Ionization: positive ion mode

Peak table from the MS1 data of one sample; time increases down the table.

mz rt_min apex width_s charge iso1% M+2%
422.103 1.49 1.4e4 4 2 36 -
193.003 1.49 1.2e4 6 - - -
269.086 1.49 1.2e4 6 - - -
412.075 1.49 1.1e4 7 - - -
222.040 1.49 1.0e4 4 - - -
482.998 1.49 7.4e3 7 1 19 -
337.061 1.49 7.3e3 7 1 22 34
216.017 1.49 5.7e3 3 - - -
156.020 1.49 5.2e3 2 - - -
556.141 1.49 4.7e3 3 2 55 -
622.129 1.49 4.6e3 5 - - -
673.082 1.49 4.2e3 5 - - -
311.029 1.49 3.4e3 4 1 13 -
396.099 1.49 3.1e3 6 - - -
388.040 1.50 6.8e3 7 1 16 -
356.076 1.50 3.4e3 5 2 32 -
464.075 1.50 3.3e3 4 2 46 -
405.001 1.50 3.2e3 5 1 24 -
423.014 1.50 3.1e3 7 - - -
239.006 1.50 3.0e3 4 - - -
309.044 1.51 6.7e3 10 - - -
88.954 1.52 1.9e4 1 - - -
198.942 1.52 1.3e4 2 - - -
77.038 1.52 1.0e4 1 - - -
194.154 1.52 9.9e3 55 - - -
280.098 1.52 7.8e3 2 - - -
100.113 1.52 7.3e3 1 - - -
231.907 1.52 6.2e3 51 - - -
350.834 1.52 6.0e3 2 - - -
288.064 1.52 5.7e3 5 - - -
88.021 1.52 5.3e3 2 - - -
601.092 1.52 3.7e3 1 - - -
216.952 1.52 2.9e3 2 - - -
160.074 1.57 3.0e3 4 - - -
255.945 1.57 6.6e3 3 - - -
112.006 1.60 3.6e3 20 - - -
129.979 1.64 3.0e3 6 - - -
239.966 1.65 3.4e3 9 - - -
307.910 1.66 2.7e3 3 - - -
279.096 1.66 4.3e3 3 - - -
357.077 1.66 2.7e3 16 - - -
307.904 1.67 2.9e3 11 - - -
236.999 1.67 2.7e3 9 - - -
162.006 1.67 3.6e3 71 - - -
235.049 1.68 4.7e3 5 - - -
130.013 1.68 3.2e3 3 - - -
158.961 1.70 5.9e3 11 - - -
185.559 1.70 3.0e3 25 - - -
307.910 1.70 2.8e3 3 - - -
220.023 1.71 5.8e3 21 - - -
128.019 1.73 1.8e4 77 - - -
118.122 1.74 7.7e3 22 - - -
274.965 1.74 3.3e3 19 - - -
289.926 1.74 3.0e3 23 - - -
160.987 1.74 1.1e4 24 - - -
290.944 1.74 7.2e3 16 - - -
239.966 1.74 3.0e3 3 - - -
203.033 1.75 7.9e3 22 - - -
130.014 1.75 3.2e3 3 - - -
273.955 1.76 1.2e4 18 - - -
257.975 1.76 6.0e3 60 - - -
187.055 1.76 4.6e3 52 - - -
79.018 1.76 6.5e3 52 - - -
334.027 1.77 5.3e3 2 - - -
275.073 1.78 1.4e4 3 - - -
134.117 1.78 9.8e3 8 1 7 -
293.072 1.78 4.9e3 4 1 13 -
239.969 1.78 3.2e3 2 - - -
241.976 1.78 2.7e3 5 - - -
350.659 1.80 3.8e3 2 2 34 -
236.995 1.80 2.7e3 3 - - -
385.223 1.83 4.6e3 2 2 35 -
239.962 1.83 3.3e3 4 - - -
274.965 1.83 2.9e3 2 - - -
236.999 1.83 2.9e3 4 - - -
246.206 1.84 5.4e3 3 - - -
192.064 1.84 4.2e3 3 - - -
319.634 1.84 4.0e3 3 2 32 -
169.045 1.84 3.1e3 39 - - -
255.942 1.85 8.1e3 9 - - -
594.302 1.85 3.6e3 3 - - -
241.983 1.85 2.7e3 2 - - -
167.011 1.86 9.6e3 22 - - -
357.536 1.86 3.4e3 3 3 47 -
334.519 1.87 1.2e4 2 - - -
668.030 1.87 8.6e3 2 - - -
388.007 1.87 5.9e3 3 - - -
652.062 1.87 4.0e3 2 - - -
374.005 1.87 3.3e3 3 - - -
268.103 1.87 2.8e3 3 - - -
542.067 1.87 2.0e4 2 1 16 -
355.037 1.87 1.9e4 2 2 24 -
327.060 1.87 1.7e4 2 - - -
653.109 1.87 1.3e4 2 - - -
338.047 1.87 6.7e3 2 2 28 -
278.071 1.87 6.4e3 2 - - -
397.013 1.87 4.5e3 2 - - -
263.354 1.87 4.4e3 2 - - -
691.058 1.87 3.6e3 2 - - -
383.009 1.87 3.5e3 3 2 35 -
478.108 1.87 3.5e3 2 - - -
347.044 1.87 3.4e3 2 - - -
112.050 1.88 1.9e4 3 - - -
330.058 1.88 3.5e3 6 - - -
354.030 1.88 1.9e4 2 2 26 -
669.106 1.88 1.8e4 2 1 20 -
153.039 1.88 8.9e3 2 - - -
335.057 1.88 7.2e3 1 2 27 -
556.001 1.88 6.3e3 1 - - -
518.054 1.88 5.1e3 2 1 19 -
363.035 1.88 4.5e3 2 2 24 -
405.010 1.88 3.6e3 2 2 64 -
324.059 1.88 3.4e3 2 - - -
420.078 1.88 2.9e3 2 - - -
479.580 1.89 1.8e4 2 2 40 -
498.555 1.89 1.0e4 2 2 48 -
517.529 1.89 4.1e3 2 - - -
247.167 1.89 3.5e3 2 - - -
462.004 1.89 3.2e3 2 - - -
707.051 1.89 3.0e3 3 - - -
239.966 1.89 2.7e3 3 - - -
263.068 1.89 1.8e4 3 1 10 -
487.577 1.89 3.9e3 2 2 45 -
124.086 1.89 3.3e3 5 - - -
506.550 1.89 3.0e3 2 2 43 -
254.161 1.90 6.3e3 3 - - -
493.291 1.90 5.1e3 2 - - -
487.038 1.90 5.0e3 3 - - -
468.068 1.90 3.7e3 2 2 32 -
497.276 1.90 3.2e3 2 2 57 -
654.096 1.90 1.3e4 2 1 21 7
346.527 1.90 6.1e3 2 - - -
486.285 1.90 5.6e3 2 2 52 -
245.058 1.90 4.6e3 2 - - -
310.177 1.90 3.3e3 7 - - -
149.059 1.91 1.8e4 2 1 11 -
120.336 1.91 1.3e4 2 - - -
102.046 1.91 1.1e4 2 - - -
91.054 1.91 1.0e4 3 - - -
369.112 1.91 9.6e3 2 - - -
267.029 1.91 8.2e3 3 - - -
119.071 1.91 8.0e3 2 - - -
188.067 1.91 7.1e3 3 1 14 -
93.069 1.91 6.7e3 2 - - -
302.000 1.91 5.9e3 2 - - -
77.039 1.91 5.3e3 3 - - -
204.032 1.91 4.8e3 2 - - -
234.062 1.91 4.6e3 3 - - -
210.051 1.91 3.4e3 2 - - -
453.065 1.91 3.1e3 2 - - -
279.092 1.91 6.8e3 91 - - -
333.988 1.91 6.6e3 2 - - -
234.059 1.91 4.0e3 2 - - -
339.068 1.91 4.0e3 4 - - -
272.021 1.91 2.8e3 3 - - -
550.117 1.92 9.3e3 2 1 17 -
491.583 1.92 5.4e3 2 2 37 -
294.536 1.92 5.1e3 2 - - -
281.113 1.92 3.0e3 2 - - -
510.558 1.92 2.9e3 2 2 47 -
447.593 1.92 2.8e3 2 - - -
439.596 1.92 6.5e3 2 - - -
458.571 1.92 3.5e3 2 - - -
306.049 1.93 1.4e4 2 - - -
589.138 1.93 1.4e4 2 - - -
462.100 1.93 8.5e3 2 1 17 -
314.046 1.93 6.5e3 2 2 27 -
476.037 1.93 5.5e3 2 - - -
438.088 1.93 3.4e3 2 - - -
447.058 1.93 3.3e3 3 - - -
479.287 1.93 2.9e3 2 - - -
617.202 1.93 1.3e4 1 1 25 -
573.142 1.93 9.3e3 2 1 19 -
329.206 1.93 5.9e3 3 2 28 -
440.090 1.93 5.8e3 2 2 38 -
315.055 1.93 4.3e3 2 2 28 -
367.149 1.94 2.0e4 2 1 16 -
244.165 1.94 5.3e3 2 - - -
459.062 1.94 5.0e3 3 - - -
438.602 1.94 3.8e3 2 3 86 -
357.250 1.94 3.1e3 3 - - -
549.279 1.94 5.8e3 2 1 23 -
483.273 1.94 5.5e3 2 2 52 -
385.715 1.94 5.3e3 2 - - -
440.965 1.94 5.2e3 2 - - -
308.686 1.94 4.1e3 2 - - -
441.217 1.95 5.3e3 2 - - -
459.600 1.95 4.8e3 2 - - -
587.616 1.95 4.1e3 2 3 98 -
472.280 1.95 3.6e3 2 2 62 -
392.711 1.96 3.1e3 2 - - -
478.575 1.96 2.8e3 2 2 44 -
240.102 1.96 7.2e3 2 - - -
398.177 1.96 3.5e3 2 2 42 -
136.061 1.97 1.7e4 2 - - -
462.281 1.97 4.9e3 3 3 75 -
342.166 1.97 4.5e3 2 - - -
447.549 1.97 3.3e3 3 - - -
574.127 1.97 1.9e4 2 1 19 -
263.596 1.97 1.1e4 2 2 26 -
